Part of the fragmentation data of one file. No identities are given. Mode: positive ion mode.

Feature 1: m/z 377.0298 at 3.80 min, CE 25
strong (>30%): 226.0025 244.0132 182.0127 200.0233 307.0606
medium (5-30%): 377.0297 207.9920 289.0500
weak (<5%): 333.0398

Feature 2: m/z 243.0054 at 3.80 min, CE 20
strong (>30%): 200.9835 218.0101 142.9780 92.9623 160.9886
medium (5-30%): 199.9995 218.9941 110.9728
weak (<5%): 225.9788

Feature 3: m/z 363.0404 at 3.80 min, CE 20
strong (>30%): 363.0405 319.0508
medium (5-30%): 275.0606 293.0798
weak (<5%): 319.0868 335.0460

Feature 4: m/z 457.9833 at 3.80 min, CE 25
strong (>30%): 334.0368
medium (5-30%): 226.9989 378.0262 306.9561
weak (<5%): 277.0154

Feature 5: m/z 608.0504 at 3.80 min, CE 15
strong (>30%): 439.0123
medium (5-30%): 359.0554
weak (<5%): 275.9919 456.9857

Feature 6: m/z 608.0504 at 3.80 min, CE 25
strong (>30%): 359.0555 287.9853 439.0125
medium (5-30%): 333.0384 275.9915 305.9960 269.9749 377.0286

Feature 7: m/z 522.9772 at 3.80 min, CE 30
strong (>30%): 363.0632 443.0202
medium (5-30%): 174.0529 381.0740 309.9674
weak (<5%): 461.0312

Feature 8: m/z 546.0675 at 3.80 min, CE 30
strong (>30%): 377.0295 226.0025 307.0604 244.0131
medium (5-30%): 289.0498 333.0395 182.0127 395.0402 207.9919 200.0233 413.0111 320.0078

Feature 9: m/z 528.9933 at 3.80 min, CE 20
strong (>30%): 275.9915

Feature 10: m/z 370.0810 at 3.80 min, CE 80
strong (>30%): 56.9649 83.9758 152.0020 101.9864
medium (5-30%): 152.9859 143.0016 182.0125 170.9965 119.9970 200.0230 170.0125 124.9911 161.0122 133.9914 155.0017 116.9663
weak (<5%): 147.0328 95.0128

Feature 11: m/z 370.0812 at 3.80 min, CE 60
strong (>30%): 182.0126 200.0231 83.9759
medium (5-30%): 56.9649 101.9864 119.9970 152.0020 152.9860 226.0023 170.9966 110.0714 244.0132 170.0125 143.0016
weak (<5%): 155.0015

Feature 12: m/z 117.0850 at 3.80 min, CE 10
strong (>30%): 117.0850
weak (<5%): 116.0707 117.0580 116.1071 116.9720

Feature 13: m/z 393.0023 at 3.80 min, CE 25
strong (>30%): 305.0223 248.0008 197.9851
medium (5-30%): 323.0329

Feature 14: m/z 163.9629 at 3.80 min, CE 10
strong (>30%): 119.9730 146.0603 137.9837
medium (5-30%): 163.9632 141.0253 153.9787 135.9680

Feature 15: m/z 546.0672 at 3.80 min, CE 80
strong (>30%): 83.9759 182.0126 56.9650 200.0231 101.9865 143.0017 152.0021 124.9912 152.9861
medium (5-30%): 170.9966 119.9970 161.0122 170.0127 106.9807 155.0017 133.9913 208.0282 136.9909

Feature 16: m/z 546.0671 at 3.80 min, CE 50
strong (>30%): 182.0126 200.0231 226.0023
medium (5-30%): 244.0129 207.9918 83.9759

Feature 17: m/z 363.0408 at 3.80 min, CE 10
strong (>30%): 363.0407
weak (<5%): 319.0507 245.0767 319.0249 345.0468

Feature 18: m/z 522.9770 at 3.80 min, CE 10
strong (>30%): 522.9764
medium (5-30%): 443.0199 275.9914
weak (<5%): 320.1815

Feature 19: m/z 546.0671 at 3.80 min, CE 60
strong (>30%): 182.0126 200.0231
medium (5-30%): 83.9759 226.0025 101.9864 143.0018 244.0132 56.9650 124.9913
weak (<5%): 119.9969 152.9860

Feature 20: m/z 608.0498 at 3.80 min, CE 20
strong (>30%): 439.0124 359.0555
medium (5-30%): 287.9854 333.0384 377.0284 275.9917

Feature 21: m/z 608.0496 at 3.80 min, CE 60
strong (>30%): 208.0283 287.9851 226.0388
medium (5-30%): 226.0015 182.0126 116.0020 269.9745 200.0233 305.9961 134.0600 134.0125 206.0126 196.0346
weak (<5%): 224.0009 97.9914

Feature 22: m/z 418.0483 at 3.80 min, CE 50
strong (>30%): 208.0283 287.9850 226.0388
medium (5-30%): 269.9745 305.9956 206.0126 116.0021 134.0126
weak (<5%): 224.0230

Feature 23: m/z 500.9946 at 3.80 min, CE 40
strong (>30%): 287.9851
medium (5-30%): 305.9957 269.9746
weak (<5%): 208.0283

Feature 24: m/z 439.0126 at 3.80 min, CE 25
strong (>30%): 287.9854 359.0555
medium (5-30%): 305.9959 269.9748 226.0026 333.0763 315.0657
weak (<5%): 439.0131 244.0133

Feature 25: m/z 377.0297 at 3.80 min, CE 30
strong (>30%): 226.0025 182.0127 200.0233 244.0131
medium (5-30%): 207.9920 307.0605
weak (<5%): 289.0499

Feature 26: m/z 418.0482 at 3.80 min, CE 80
strong (>30%): 208.0282 226.0387
medium (5-30%): 167.0016 190.0177 56.9649 185.0123 116.0020 134.0126 148.9911 97.9915
weak (<5%): 184.0283 84.0810

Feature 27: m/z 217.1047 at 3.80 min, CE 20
strong (>30%): 217.1049

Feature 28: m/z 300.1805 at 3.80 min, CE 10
strong (>30%): 300.1805
weak (<5%): 241.1066 125.0223 294.8874 276.8765 180.8938 276.9883

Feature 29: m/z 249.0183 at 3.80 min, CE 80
strong (>30%): 56.9649
medium (5-30%): 143.0017 124.9911 83.9758 161.0122 152.0020 101.9864 115.9701
weak (<5%): 119.9969 106.9805 143.9970

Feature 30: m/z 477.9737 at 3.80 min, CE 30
strong (>30%): 221.9845 239.9951 248.9689 263.9951 186.9685 291.9900 168.9579 230.9583 275.9951
medium (5-30%): 212.9477 150.0546 306.0059 211.1074 380.0062 190.0719 318.0058 319.9522 156.9578

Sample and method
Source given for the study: Homo sapiens
Study: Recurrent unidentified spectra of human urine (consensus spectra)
